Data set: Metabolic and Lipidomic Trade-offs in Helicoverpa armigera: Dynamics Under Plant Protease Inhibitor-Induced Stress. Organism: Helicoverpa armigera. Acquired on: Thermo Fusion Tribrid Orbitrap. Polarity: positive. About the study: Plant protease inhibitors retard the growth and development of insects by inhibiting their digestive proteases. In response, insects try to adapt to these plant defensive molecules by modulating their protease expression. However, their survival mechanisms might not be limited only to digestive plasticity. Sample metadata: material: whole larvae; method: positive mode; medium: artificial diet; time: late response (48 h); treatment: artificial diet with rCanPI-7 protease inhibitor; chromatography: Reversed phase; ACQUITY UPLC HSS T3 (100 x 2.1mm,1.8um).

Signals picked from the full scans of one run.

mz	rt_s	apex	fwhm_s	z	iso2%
321.313	516	1.3e5	11	1	-
586.537	516	1.0e5	17	-	-
1007.577	516	9.3e4	9	1	-
772.544	518	1.2e6	18	1	-
429.370	518	2.7e5	13	1	-
766.460	518	1.7e5	20	1	-
794.526	518	1.4e5	28	-	-
395.364	518	1.3e5	17	-	-
766.702	518	1.2e5	7	-	-
585.589	518	6.8e4	11	-	-
887.490	518	4.7e4	22	-	-
671.508	518	4.4e4	28	-	-
725.563	518	4.3e4	11	-	-
730.497	520	3.0e5	22	1	-
774.525	520	2.2e5	22	1	-
657.478	520	1.2e5	18	-	-
322.308	520	9.7e4	15	-	-
427.249	520	6.9e4	13	-	-
681.479	520	6.9e4	148	-	-
635.495	522	1.1e6	15	1	9
551.463	522	4.3e5	57	1	-
431.193	522	2.1e5	11	-	-
714.502	522	2.1e5	18	1	-
768.508	522	1.9e5	9	1	-
379.256	522	1.8e5	18	-	-
651.515	522	1.1e5	20	-	-
929.537	522	7.7e4	35	-	-
511.488	522	6.0e4	28	-	-
755.555	522	5.8e4	18	-	-
605.461	522	5.6e4	17	-	-
659.495	522	5.1e4	17	-	-
756.513	524	9.6e5	18	1	-
647.508	524	5.0e5	18	1	-
874.538	524	3.2e5	17	1	13
767.516	524	6.9e4	17	-	-
271.261	524	5.9e4	13	-	-
826.591	524	5.5e4	31	-	-
400.412	524	5.1e4	13	-	-
549.448	524	4.8e4	48	-	-
431.158	525	2.3e5	11	-	-
683.493	525	1.7e5	11	1	-
431.190	525	1.1e5	9	-	-
431.198	525	6.2e4	11	-	-
790.031	525	5.5e4	18	-	-
806.491	525	5.5e4	15	-	-
721.568	525	5.1e4	9	-	-
415.145	525	5.0e4	17	-	-
508.455	525	4.4e4	30	-	-
393.370	525	4.4e4	9	-	-
672.485	527	4.1e5	44	-	-
419.313	527	4.0e5	33	1	-
944.551	527	2.1e5	39	1	-
553.480	527	8.7e4	26	1	-
409.326	527	5.7e4	15	-	-
380.260	527	5.4e4	11	-	-
693.537	527	5.1e4	17	-	-
723.490	527	5.0e4	28	2	-
745.501	527	4.7e4	31	2	-
477.391	527	4.6e4	11	-	-
888.528	527	4.5e4	18	-	-
663.527	529	1.1e6	15	1	10
591.400	529	2.1e5	13	1	-
744.536	529	1.3e5	13	-	-
596.448	529	1.0e5	11	-	-
778.495	529	4.9e4	17	-	-
685.511	531	7.6e5	13	1	-
740.518	531	6.1e5	20	1	13
405.272	531	3.0e5	13	1	-
441.294	531	2.5e5	31	1	-
928.534	531	2.2e5	37	-	-
510.485	531	1.6e5	30	-	-
447.344	531	9.2e4	30	-	-
707.493	531	8.3e4	13	-	-
601.311	531	5.6e4	11	-	-
313.235	531	5.5e4	76	-	-
781.572	531	4.4e4	17	-	-
297.277	533	6.9e5	15	1	-
468.474	533	3.0e5	17	1	-
579.495	533	2.7e5	18	1	-
826.533	533	2.3e5	15	1	-
265.251	533	1.4e5	17	1	-
558.379	533	1.3e5	9	-	-
612.443	533	1.1e5	13	-	-
365.375	533	8.4e4	20	-	-
618.542	533	5.9e4	11	-	-
600.552	533	5.8e4	11	-	-
365.241	533	5.5e4	15	-	-
314.303	533	5.3e4	9	-	-
433.364	533	5.3e4	9	-	-
403.352	535	7.6e5	15	1	-
784.486	535	5.1e5	13	1	13
536.500	535	3.1e5	15	1	-
507.416	535	1.0e5	11	-	-
425.407	535	1.0e5	13	-	-
782.492	535	9.6e4	13	1	-
658.521	535	8.0e4	22	1	88
617.399	535	6.1e4	13	-	-
819.503	535	5.8e4	26	-	-
663.476	535	4.9e4	31	-	-
398.396	537	3.7e5	13	1	-
